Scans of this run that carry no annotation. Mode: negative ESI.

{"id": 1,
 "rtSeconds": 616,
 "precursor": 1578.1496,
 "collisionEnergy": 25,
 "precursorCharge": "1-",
 "MZ": [140.011, 259.243, 279.233, 283.264, 284.267, 303.233, 304.236, 480.309, 481.314, 742.539, 743.547, 766.540, 767.543],
 "height": [4, 6, 10, 45, 11, 100, 27, 8, 3, 3, 4, 50, 47]}

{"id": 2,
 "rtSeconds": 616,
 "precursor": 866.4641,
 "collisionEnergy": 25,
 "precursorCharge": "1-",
 "MZ": [78.958, 141.959, 152.995, 178.884, 179.891, 196.038, 196.894, 217.155, 283.265, 301.210, 301.241, 303.233, 331.264, 357.280, 419.258, 463.154, 487.718, 492.344, 503.201, 504.193, 546.231, 698.310, 723.487, 764.522, 806.420, 806.604, 848.454, 866.464],
 "height": [6, 12, 6, 3, 7, 3, 14, 3, 24, 5, 3, 19, 51, 6, 6, 4, 3, 4, 3, 5, 23, 3, 4, 5, 46, 46, 28, 100]}

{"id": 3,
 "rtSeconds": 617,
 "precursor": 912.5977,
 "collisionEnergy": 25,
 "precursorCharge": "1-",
 "MZ": [110.947, 112.985, 259.244, 297.281, 303.233, 364.793, 403.262, 449.306, 464.314, 566.522, 750.544, 780.565, 820.453, 822.542, 912.600],
 "height": [4, 7, 6, 7, 100, 4, 15, 4, 13, 4, 69, 6, 6, 5, 53]}

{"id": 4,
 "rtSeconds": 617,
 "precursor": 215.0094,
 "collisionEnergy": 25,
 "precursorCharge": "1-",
 "MZ": [214.961, 214.970, 215.009, 215.048, 215.059, 215.127],
 "height": [1, 1, 100, 1, 1, 1]}

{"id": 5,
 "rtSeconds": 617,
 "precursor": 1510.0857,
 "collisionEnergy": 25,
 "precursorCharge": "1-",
 "MZ": [140.011, 196.038, 259.243, 279.233, 283.264, 303.233, 480.309, 742.540, 766.539],
 "height": [5, 3, 6, 95, 69, 100, 15, 59, 73]}

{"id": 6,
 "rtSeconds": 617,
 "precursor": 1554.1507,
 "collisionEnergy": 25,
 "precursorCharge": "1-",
 "MZ": [279.233, 280.236, 283.264, 284.267, 480.310, 742.540, 743.543],
 "height": [100, 27, 34, 10, 6, 47, 42]}

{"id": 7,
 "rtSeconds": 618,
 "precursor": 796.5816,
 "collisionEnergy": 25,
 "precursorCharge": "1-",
 "MZ": [279.234, 283.264, 305.249, 508.342, 796.587],
 "height": [3, 36, 100, 6, 28]}

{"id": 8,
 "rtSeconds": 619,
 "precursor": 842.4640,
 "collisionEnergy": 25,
 "MZ": [78.958, 86.958, 141.959, 152.995, 168.042, 179.891, 196.895, 205.931, 279.233, 283.237, 283.270, 301.206, 327.233, 419.256, 459.125, 464.315, 498.146, 540.182, 544.214, 699.495, 740.521, 774.545, 781.618, 782.420, 782.625, 799.426, 824.455, 842.464],
 "height": [7, 2, 10, 5, 5, 3, 12, 2, 23, 4, 14, 3, 24, 7, 4, 9, 2, 3, 3, 4, 5, 23, 3, 55, 52, 4, 13, 100]}

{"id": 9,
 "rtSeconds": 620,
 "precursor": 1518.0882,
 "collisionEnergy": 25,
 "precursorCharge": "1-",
 "MZ": [140.011, 279.233, 280.236, 283.239, 283.271, 301.228, 303.233, 327.233, 331.264, 446.304, 464.314, 480.310, 742.539, 743.545, 744.546, 750.545, 766.539, 774.545],
 "height": [3, 100, 6, 9, 31, 3, 11, 68, 13, 6, 19, 5, 57, 6, 3, 8, 8, 79]}

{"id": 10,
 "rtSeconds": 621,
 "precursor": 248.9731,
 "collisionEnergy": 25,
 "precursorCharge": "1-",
 "MZ": [248.973, 249.034, 249.149],
 "height": [100, 1, 1]}

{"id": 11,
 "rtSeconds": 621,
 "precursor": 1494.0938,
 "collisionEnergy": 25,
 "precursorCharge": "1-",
 "MZ": [140.011, 279.233, 280.236, 283.264, 284.268, 301.231, 331.264, 332.268, 418.275, 436.282, 437.285, 480.310, 742.538, 743.541, 750.545, 751.546],
 "height": [5, 93, 23, 27, 7, 6, 100, 31, 4, 11, 4, 5, 39, 39, 48, 49]}

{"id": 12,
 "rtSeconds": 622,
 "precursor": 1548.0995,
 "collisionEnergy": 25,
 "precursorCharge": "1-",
 "MZ": [140.011, 196.039, 279.233, 280.235, 283.269, 284.037, 284.270, 297.279, 298.285, 301.232, 303.235, 323.174, 327.232, 328.235, 480.309, 494.327, 495.324, 686.155, 742.543, 743.544, 804.554, 805.559],
 "height": [5, 5, 100, 21, 33, 4, 8, 33, 6, 8, 5, 4, 64, 19, 8, 15, 5, 4, 34, 39, 42, 43]}

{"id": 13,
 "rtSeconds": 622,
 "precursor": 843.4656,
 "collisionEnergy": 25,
 "MZ": [78.958, 110.937, 115.919, 141.959, 144.905, 152.995, 168.042, 179.892, 196.894, 279.234, 280.236, 283.264, 284.270, 301.228, 327.232, 328.237, 459.123, 464.316, 465.318, 669.335, 700.512, 741.529, 775.549, 783.423, 783.629, 800.432, 825.457, 843.466],
 "height": [7, 3, 3, 9, 3, 5, 5, 4, 10, 12, 10, 10, 3, 7, 11, 5, 3, 4, 4, 3, 3, 3, 16, 54, 60, 3, 11, 100]}

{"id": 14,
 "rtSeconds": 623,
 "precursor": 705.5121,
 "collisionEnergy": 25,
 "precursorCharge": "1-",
 "MZ": [142.981, 144.893, 228.246, 255.233, 256.237, 269.248, 274.174, 277.219, 279.233, 281.248, 301.214, 376.893, 393.951, 503.760, 565.344],
 "height": [6, 8, 8, 100, 56, 9, 8, 17, 26, 19, 8, 8, 7, 6, 8]}

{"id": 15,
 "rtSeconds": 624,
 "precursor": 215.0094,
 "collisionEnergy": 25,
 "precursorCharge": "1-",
 "MZ": [214.961, 215.009, 215.059, 215.128],
 "height": [1, 100, 1, 1]}

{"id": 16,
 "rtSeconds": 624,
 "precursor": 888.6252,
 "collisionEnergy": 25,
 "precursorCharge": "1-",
 "MZ": [222.149, 279.233, 301.227, 888.624],
 "height": [1, 1, 1, 100]}

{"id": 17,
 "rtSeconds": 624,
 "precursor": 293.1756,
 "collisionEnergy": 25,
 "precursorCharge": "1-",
 "MZ": [193.160, 220.147, 221.154, 236.105, 249.185, 293.178],
 "height": [11, 17, 79, 100, 8, 60]}

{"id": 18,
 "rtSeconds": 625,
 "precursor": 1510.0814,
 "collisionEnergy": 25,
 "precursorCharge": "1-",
 "MZ": [82.504, 140.011, 196.036, 259.242, 279.233, 280.237, 283.264, 301.239, 303.233, 480.308, 742.540, 743.547, 766.539],
 "height": [3, 6, 4, 6, 100, 6, 75, 3, 93, 14, 67, 4, 72]}

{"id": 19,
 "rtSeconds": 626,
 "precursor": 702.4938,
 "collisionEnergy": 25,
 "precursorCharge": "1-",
 "MZ": [93.021, 110.935, 255.232, 281.250, 301.209, 301.245, 328.367, 460.947],
 "height": [37, 48, 91, 91, 100, 62, 33, 40]}

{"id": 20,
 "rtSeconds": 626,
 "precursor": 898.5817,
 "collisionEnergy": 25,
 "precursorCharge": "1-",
 "MZ": [112.985, 236.919, 259.244, 279.234, 283.264, 301.231, 303.233, 347.257, 471.522, 480.306, 766.539, 898.586],
 "height": [100, 6, 8, 6, 42, 21, 90, 14, 5, 7, 42, 59]}

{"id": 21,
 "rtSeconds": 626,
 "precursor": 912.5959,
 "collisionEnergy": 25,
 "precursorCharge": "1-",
 "MZ": [112.985, 136.151, 259.246, 297.279, 303.233, 310.750, 331.265, 494.326, 550.474, 750.539, 776.556, 780.549, 912.602],
 "height": [28, 6, 7, 36, 100, 6, 12, 6, 6, 17, 17, 45, 58]}

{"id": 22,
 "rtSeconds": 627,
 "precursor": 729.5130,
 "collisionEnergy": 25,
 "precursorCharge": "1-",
 "MZ": [117.035, 168.041, 255.233, 256.239, 279.232, 280.237, 283.243, 301.232, 327.233, 373.278, 457.677, 461.455, 614.106, 667.818],
 "height": [15, 9, 78, 6, 19, 20, 26, 14, 100, 11, 8, 7, 7, 7]}

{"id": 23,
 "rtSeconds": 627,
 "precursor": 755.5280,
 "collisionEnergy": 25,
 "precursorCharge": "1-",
 "MZ": [117.035, 279.232, 281.249, 282.253, 283.243, 292.236, 301.229, 305.249, 309.225, 327.233, 332.267],
 "height": [11, 7, 100, 4, 10, 5, 9, 6, 4, 37, 5]}

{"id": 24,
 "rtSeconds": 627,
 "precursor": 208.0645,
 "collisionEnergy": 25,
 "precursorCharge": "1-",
 "MZ": [79.956, 164.107, 176.859, 208.065],
 "height": [1, 1, 1, 100]}

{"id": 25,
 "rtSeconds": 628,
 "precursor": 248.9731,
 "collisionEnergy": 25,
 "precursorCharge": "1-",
 "MZ": [112.984, 248.973],
 "height": [1, 100]}

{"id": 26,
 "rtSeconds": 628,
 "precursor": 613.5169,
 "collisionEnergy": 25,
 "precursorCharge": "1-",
 "MZ": [99.936, 110.933, 126.950, 127.132, 209.988, 301.204, 301.246, 302.143, 421.958, 482.688, 583.131],
 "height": [40, 43, 38, 38, 48, 100, 77, 46, 40, 47, 43]}

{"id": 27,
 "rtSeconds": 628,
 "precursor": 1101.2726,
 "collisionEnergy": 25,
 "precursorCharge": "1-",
 "MZ": [91.021, 93.000, 149.009, 150.009, 151.006, 165.040, 166.041, 167.037, 223.028, 224.028, 225.026, 239.059, 240.060, 297.048, 301.209, 301.242, 384.008, 969.779],
 "height": [41, 7, 36, 5, 6, 100, 15, 11, 91, 20, 13, 26, 6, 4, 8, 4, 4, 4]}

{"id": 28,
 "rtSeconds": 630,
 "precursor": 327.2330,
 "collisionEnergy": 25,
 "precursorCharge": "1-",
 "MZ": [283.244, 301.203, 301.246, 320.188, 327.229],
 "height": [59, 32, 30, 12, 100]}

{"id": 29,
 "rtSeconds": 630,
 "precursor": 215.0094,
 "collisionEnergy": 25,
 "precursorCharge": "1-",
 "MZ": [214.961, 214.970, 215.009, 215.059, 215.128],
 "height": [1, 1, 100, 1, 1]}

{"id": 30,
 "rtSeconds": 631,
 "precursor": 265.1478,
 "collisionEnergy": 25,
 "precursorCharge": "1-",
 "MZ": [96.959, 265.148],
 "height": [6, 100]}

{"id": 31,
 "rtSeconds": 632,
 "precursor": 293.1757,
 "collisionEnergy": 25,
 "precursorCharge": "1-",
 "MZ": [193.160, 220.147, 221.154, 236.105, 249.186, 293.178],
 "height": [13, 18, 73, 100, 8, 63]}

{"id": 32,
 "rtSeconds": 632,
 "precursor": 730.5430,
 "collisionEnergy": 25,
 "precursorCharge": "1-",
 "MZ": [140.010, 255.233, 269.249, 281.248, 295.264, 452.280, 466.296, 730.548],
 "height": [5, 53, 32, 85, 100, 5, 4, 72]}

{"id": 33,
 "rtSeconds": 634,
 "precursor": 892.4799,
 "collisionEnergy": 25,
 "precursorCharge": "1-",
 "MZ": [78.958, 99.925, 114.947, 141.960, 152.995, 168.043, 179.891, 196.037, 196.894, 232.903, 275.757, 283.263, 297.280, 301.202, 301.244, 303.234, 327.232, 329.250, 357.280, 419.254, 546.228, 771.628, 832.433, 832.633, 874.472, 892.476],
 "height": [13, 12, 6, 14, 10, 8, 11, 12, 16, 6, 7, 27, 7, 16, 19, 61, 8, 18, 15, 13, 32, 7, 54, 93, 30, 100]}

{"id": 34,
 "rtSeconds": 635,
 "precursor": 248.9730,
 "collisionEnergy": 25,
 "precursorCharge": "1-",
 "MZ": [248.973, 249.022, 249.035, 249.150],
 "height": [100, 1, 1, 1]}

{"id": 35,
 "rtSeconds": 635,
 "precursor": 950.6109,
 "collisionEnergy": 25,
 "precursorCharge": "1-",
 "MZ": [110.940, 112.985, 301.231],
 "height": [4, 100, 7]}

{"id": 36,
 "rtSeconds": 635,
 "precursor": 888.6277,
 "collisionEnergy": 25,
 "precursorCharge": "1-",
 "MZ": [96.959, 100.042, 116.852, 147.976, 217.978, 222.152, 279.234, 294.239, 297.278, 301.209, 392.341, 394.474, 533.801, 539.960, 756.551, 856.330, 888.624],
 "height": [2, 1, 1, 1, 1, 2, 5, 1, 2, 4, 1, 1, 1, 1, 3, 2, 100]}

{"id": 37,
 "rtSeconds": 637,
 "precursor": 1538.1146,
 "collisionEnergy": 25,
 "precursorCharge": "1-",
 "MZ": [140.011, 281.248, 283.265, 284.270, 303.234, 304.236, 305.249, 306.251, 329.250, 431.509, 480.307, 700.533, 768.555, 769.556],
 "height": [3, 5, 41, 3, 16, 5, 100, 5, 3, 3, 7, 6, 69, 6]}

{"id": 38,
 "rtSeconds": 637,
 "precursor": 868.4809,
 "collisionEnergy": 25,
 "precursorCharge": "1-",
 "MZ": [75.933, 78.958, 141.959, 168.044, 196.895, 283.264, 297.280, 301.220, 303.233, 305.247, 522.359, 808.431, 808.593, 850.468, 868.478],
 "height": [5, 5, 8, 4, 9, 12, 37, 5, 100, 10, 7, 25, 73, 8, 57]}

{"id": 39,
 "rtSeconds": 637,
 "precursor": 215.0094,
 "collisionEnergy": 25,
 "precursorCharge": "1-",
 "MZ": [214.961, 215.009, 215.048, 215.059, 215.128],
 "height": [1, 100, 1, 1, 1]}

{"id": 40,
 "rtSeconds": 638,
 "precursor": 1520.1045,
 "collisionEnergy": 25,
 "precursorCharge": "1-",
 "MZ": [110.936, 259.244, 283.265, 301.235, 303.233, 303.271, 304.236, 305.249, 464.316, 480.307, 750.546, 751.552, 752.561, 762.434, 766.542, 767.537, 768.555, 1056.558],
 "height": [4, 6, 34, 6, 100, 5, 10, 79, 14, 6, 54, 8, 4, 3, 6, 4, 54, 3]}

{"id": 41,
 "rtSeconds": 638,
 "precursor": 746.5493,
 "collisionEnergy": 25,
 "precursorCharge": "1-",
 "MZ": [95.944, 142.946, 168.041, 229.139, 229.196, 255.233, 255.812, 269.247, 279.229, 281.248, 282.252, 283.239, 291.235, 301.198, 301.240, 314.763, 314.804, 327.232, 460.467, 746.548],
 "height": [6, 6, 7, 6, 8, 27, 6, 6, 7, 10, 8, 27, 6, 12, 17, 6, 6, 100, 6, 44]}

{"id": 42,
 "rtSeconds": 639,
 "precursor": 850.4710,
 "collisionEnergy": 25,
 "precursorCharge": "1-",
 "MZ": [78.958, 141.959, 179.891, 196.894, 255.233, 283.241, 298.282, 301.220, 303.232, 304.235, 305.240, 327.233, 403.262, 421.272, 480.310, 483.125, 488.193, 528.218, 530.235, 546.226, 547.237, 707.503, 748.529, 782.562, 790.418, 790.541, 832.461, 850.468],
 "height": [12, 11, 11, 12, 54, 26, 7, 12, 39, 13, 7, 88, 26, 8, 15, 7, 6, 8, 35, 4, 5, 5, 8, 19, 42, 67, 27, 100]}

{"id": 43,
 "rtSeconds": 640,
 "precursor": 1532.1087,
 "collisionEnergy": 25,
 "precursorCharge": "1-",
 "MZ": [259.243, 297.280, 298.285, 301.204, 301.246, 303.233, 304.236, 464.316, 494.327, 750.542, 751.549, 780.554, 781.557],
 "height": [4, 22, 5, 6, 3, 100, 32, 8, 4, 22, 23, 23, 21]}

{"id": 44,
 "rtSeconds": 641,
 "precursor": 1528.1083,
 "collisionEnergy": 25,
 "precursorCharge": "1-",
 "MZ": [79.288, 79.376, 91.353, 95.160, 104.791, 109.909, 154.013, 156.796, 188.010, 228.453, 253.860, 259.243, 303.233, 329.248, 464.313, 750.546, 768.573, 776.563, 903.761],
 "height": [5, 5, 5, 5, 5, 4, 4, 5, 5, 10, 5, 9, 100, 75, 27, 63, 7, 73, 6]}

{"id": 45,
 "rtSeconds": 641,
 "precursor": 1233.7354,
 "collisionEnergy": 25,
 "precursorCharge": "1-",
 "MZ": [78.958, 138.845, 152.995, 171.999, 210.840, 224.856, 279.232, 298.314, 301.218, 303.767, 381.661, 415.225, 433.236, 481.243, 583.026, 743.466, 1233.733],
 "height": [34, 7, 100, 7, 7, 7, 57, 8, 18, 7, 8, 22, 46, 7, 7, 17, 47]}

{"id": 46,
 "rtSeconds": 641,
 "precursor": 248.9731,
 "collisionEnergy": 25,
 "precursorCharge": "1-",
 "MZ": [248.911, 248.973, 249.021, 249.033, 249.150],
 "height": [1, 100, 1, 1, 1]}

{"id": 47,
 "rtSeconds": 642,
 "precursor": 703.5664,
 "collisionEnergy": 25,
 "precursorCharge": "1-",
 "MZ": [147.841, 255.232, 256.236, 281.250, 282.252, 283.257, 284.258, 301.234, 324.903, 608.029, 693.365],
 "height": [14, 100, 77, 39, 51, 34, 17, 48, 12, 12, 12]}

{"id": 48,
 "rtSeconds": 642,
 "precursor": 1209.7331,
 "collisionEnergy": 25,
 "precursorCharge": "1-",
 "MZ": [78.958, 129.847, 140.911, 152.995, 171.006, 279.232, 301.213, 303.233, 352.165, 399.099, 415.226, 433.235, 457.241, 695.463, 719.471, 750.637, 855.461, 1209.729],
 "height": [17, 3, 3, 100, 5, 40, 8, 13, 3, 4, 16, 34, 7, 6, 18, 4, 4, 62]}

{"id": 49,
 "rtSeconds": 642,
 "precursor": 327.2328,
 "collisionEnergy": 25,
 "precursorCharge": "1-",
 "MZ": [79.046, 82.953, 110.932, 135.065, 136.909, 180.119, 229.196, 267.207, 283.244, 327.231],
 "height": [11, 12, 12, 14, 20, 10, 15, 16, 62, 100]}

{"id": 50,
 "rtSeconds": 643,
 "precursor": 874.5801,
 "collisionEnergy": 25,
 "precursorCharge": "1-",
 "MZ": [112.985, 255.233, 279.232, 301.215],
 "height": [100, 3, 3, 4]}

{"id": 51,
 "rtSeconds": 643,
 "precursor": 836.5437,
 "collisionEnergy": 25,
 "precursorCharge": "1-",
 "MZ": [152.995, 283.264, 284.268, 301.230, 303.234, 304.236, 305.248, 329.248, 419.258, 480.309, 749.517, 768.555, 776.600, 836.540],
 "height": [5, 42, 5, 5, 4, 4, 100, 4, 7, 7, 10, 51, 5, 5]}

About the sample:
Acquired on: Thermo Q Exactive Plus Orbitrap
Run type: pooled QC
Method: negative mode, reversed phase C18
Sample: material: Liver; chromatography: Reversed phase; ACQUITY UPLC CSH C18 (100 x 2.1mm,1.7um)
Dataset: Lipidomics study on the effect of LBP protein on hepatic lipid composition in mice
